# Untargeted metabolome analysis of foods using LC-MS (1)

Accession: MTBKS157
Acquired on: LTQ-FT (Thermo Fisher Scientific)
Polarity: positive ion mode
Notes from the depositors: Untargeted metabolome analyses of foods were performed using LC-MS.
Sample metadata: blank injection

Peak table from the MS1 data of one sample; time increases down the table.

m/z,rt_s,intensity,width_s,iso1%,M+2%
256.263,6275,1.2e4,15,20,-
568.549,6278,1.8e4,19,32,-
454.283,6278,6.0e3,23,37,-
256.264,6280,1.2e4,17,19,-
1088.324,6286,8.2e3,82,60,32
854.211,6290,2.0e4,16,74,47
868.226,6292,4.7e4,14,69,50
644.591,6292,6.6e3,19,-,-
613.813,6294,5.8e3,69,-,-
628.195,6296,2.4e5,10,35,21
642.210,6296,2.1e5,10,-,-
282.279,6296,1.6e5,8,5,-
594.564,6296,9.0e4,8,35,-
593.158,6296,1.9e4,12,-,-
645.206,6296,1.6e4,12,29,-
611.169,6296,1.5e4,10,-,-
1087.325,6296,1.0e4,74,-,-
632.188,6296,8.0e3,8,-,-
1348.911,6305,7.4e3,27,-,-
535.838,6307,3.5e4,8,-,-
843.093,6307,2.4e4,46,-,-
964.820,6307,2.2e4,321,-,-
562.950,6307,2.2e4,37,-,-
614.739,6307,2.0e4,37,-,-
962.240,6307,1.9e4,72,-,-
612.643,6307,1.9e4,23,-,-
750.201,6307,1.8e4,58,-,-
677.021,6307,1.8e4,37,-,-
561.193,6307,1.7e4,37,-,-
562.070,6307,1.7e4,37,-,-
517.714,6307,1.7e4,40,-,-
519.210,6307,1.7e4,37,28,-
967.414,6307,1.7e4,321,-,-
227.982,6307,1.6e4,7,-,-
959.672,6307,1.6e4,72,-,-
747.084,6307,1.6e4,50,-,-
748.639,6307,1.5e4,39,-,-
516.970,6307,1.5e4,35,-,-
675.748,6307,1.5e4,21,-,-
1124.107,6307,1.4e4,17,-,-
